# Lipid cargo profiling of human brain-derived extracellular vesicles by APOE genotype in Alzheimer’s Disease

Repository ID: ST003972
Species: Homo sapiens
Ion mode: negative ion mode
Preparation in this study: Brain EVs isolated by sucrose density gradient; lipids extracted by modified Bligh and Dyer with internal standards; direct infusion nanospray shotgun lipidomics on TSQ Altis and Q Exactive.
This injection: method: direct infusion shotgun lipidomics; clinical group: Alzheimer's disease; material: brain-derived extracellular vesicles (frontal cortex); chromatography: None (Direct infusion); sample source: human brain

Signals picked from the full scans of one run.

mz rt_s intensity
798.563 120 1.5e5
769.519 120 6.9e4
741.473 121 6.8e4
845.631 122 8.8e4
779.544 122 8.1e4
810.493 122 7.4e4
714.499 122 1.3e5
828.504 122 9.3e4
785.517 122 8.0e4
773.554 122 7.9e4
581.248 122 7.9e4
634.336 122 7.6e4
741.489 122 7.2e4
823.566 123 7.8e4
798.563 125 7.4e4
826.560 127 7.1e4
768.957 127 7.1e4
868.952 128 1.0e5
851.563 128 8.4e4
853.509 128 8.4e4
846.660 128 8.3e4
934.943 128 7.8e4
772.536 128 7.6e4
986.937 128 7.2e4
827.563 130 7.7e4
889.581 130 7.6e4
910.940 130 7.4e4
736.405 130 6.8e4
779.580 130 9.8e4
937.942 130 7.9e4
813.512 130 7.8e4
870.515 130 7.1e4
740.984 133 6.8e4
699.479 134 9.8e4
626.324 134 8.4e4
930.500 134 6.7e4
915.526 135 7.6e4
564.330 135 7.2e4
851.659 136 8.6e4
736.405 137 6.9e4
792.938 138 7.2e4
899.511 139 7.0e4
740.482 139 6.9e4
715.004 140 7.7e4
842.934 140 7.6e4
828.503 141 8.1e4
799.567 141 7.6e4
696.374 141 7.1e4
860.536 141 7.9e4
881.521 141 7.8e4
807.502 141 7.6e4
741.472 141 7.6e4
678.363 141 7.3e4
943.804 141 7.2e4
844.948 141 6.9e4
870.623 141 6.7e4
699.981 142 7.4e4
918.665 142 7.1e4
936.843 142 6.9e4
930.636 142 7.6e4
826.560 144 9.4e4
715.004 146 9.1e4
698.471 146 8.4e4
668.379 146 6.7e4
942.927 147 7.8e4
783.537 147 7.2e4
922.657 147 7.1e4
819.536 147 7.7e4
838.524 147 7.7e4
754.516 147 7.5e4
823.566 148 8.2e4
801.566 148 9.8e4
682.574 148 7.2e4
782.497 148 6.9e4
703.521 149 6.8e4
910.940 150 7.9e4
710.471 150 7.6e4
823.629 150 7.3e4
794.951 150 8.8e4
599.320 150 8.6e4
745.523 150 8.3e4
965.561 150 8.1e4
746.510 150 7.7e4
798.564 151 1.0e5
753.506 151 7.2e4
787.569 151 9.2e4
877.629 151 7.2e4
752.560 152 1.0e5
918.665 152 8.0e4
815.528 152 7.8e4
930.636 152 7.7e4
827.492 152 7.3e4
735.520 152 7.1e4
943.804 152 7.2e4
728.496 153 7.2e4
648.391 153 6.8e4
760.551 154 7.8e4
807.502 155 7.5e4
650.368 155 7.3e4
699.981 155 9.0e4
793.505 158 9.6e4
854.555 158 8.3e4
756.519 158 8.0e4
687.607 158 7.2e4
950.534 159 8.2e4
793.559 159 8.1e4
859.534 159 1.4e5
726.947 159 7.1e4
634.336 161 8.1e4
872.531 161 6.9e4
899.511 162 7.2e4
845.630 163 8.8e4
710.623 163 8.5e4
710.472 164 7.7e4
846.660 164 6.7e4
696.374 166 7.2e4
642.946 166 7.5e4
805.503 168 7.6e4
798.564 169 1.1e5
828.504 169 7.3e4
781.538 169 6.8e4
762.507 170 8.6e4
709.441 170 6.9e4
807.503 171 8.6e4
774.965 171 8.3e4
828.537 171 8.3e4
854.555 171 7.1e4
801.566 172 7.9e4
826.559 172 8.7e4
793.559 172 7.4e4
950.569 172 7.2e4
914.541 173 8.1e4
744.492 173 7.3e4
736.405 173 7.2e4
965.562 173 8.9e4
827.562 173 7.5e4
674.368 173 7.2e4
860.536 174 7.2e4
729.563 174 7.1e4
653.302 174 6.8e4
886.510 174 8.2e4
626.324 175 9.4e4
710.472 177 7.0e4
752.536 177 7.0e4
827.522 177 7.7e4
922.657 178 8.9e4
823.628 178 7.1e4
728.496 178 6.9e4
915.526 178 6.9e4
760.551 179 8.4e4
740.482 179 7.7e4
648.390 180 6.9e4
877.628 180 7.3e4
762.506 181 7.2e4
794.568 182 1.1e5
947.515 182 6.9e4
653.302 182 7.0e4
699.479 183 9.6e4
781.538 184 7.3e4
867.522 185 7.7e4
854.556 185 7.5e4
975.836 185 7.0e4
838.524 185 8.7e4
799.566 185 8.0e4
893.538 185 7.4e4
660.554 185 7.1e4
950.534 185 6.8e4
595.441 186 8.9e4
732.483 186 8.1e4
796.600 186 7.4e4
807.503 186 7.3e4
769.571 188 9.3e4
746.511 188 8.1e4
828.538 188 7.4e4
902.606 189 1.3e5
830.553 189 9.3e4
769.519 189 9.2e4
846.661 189 9.2e4
650.368 189 9.1e4
810.494 189 8.7e4
779.578 189 8.6e4
851.564 189 8.6e4
860.536 189 8.6e4
823.566 189 8.5e4
801.566 189 8.5e4
696.374 189 8.4e4
675.942 189 7.6e4
922.658 189 9.4e4
732.483 189 9.2e4
853.508 189 8.4e4
889.581 189 8.2e4
807.552 189 8.0e4
649.402 189 7.6e4
727.529 189 7.3e4
779.522 189 7.3e4
729.564 189 7.1e4
784.513 190 1.2e5
819.553 190 9.2e4
710.472 190 9.0e4
947.515 190 8.7e4
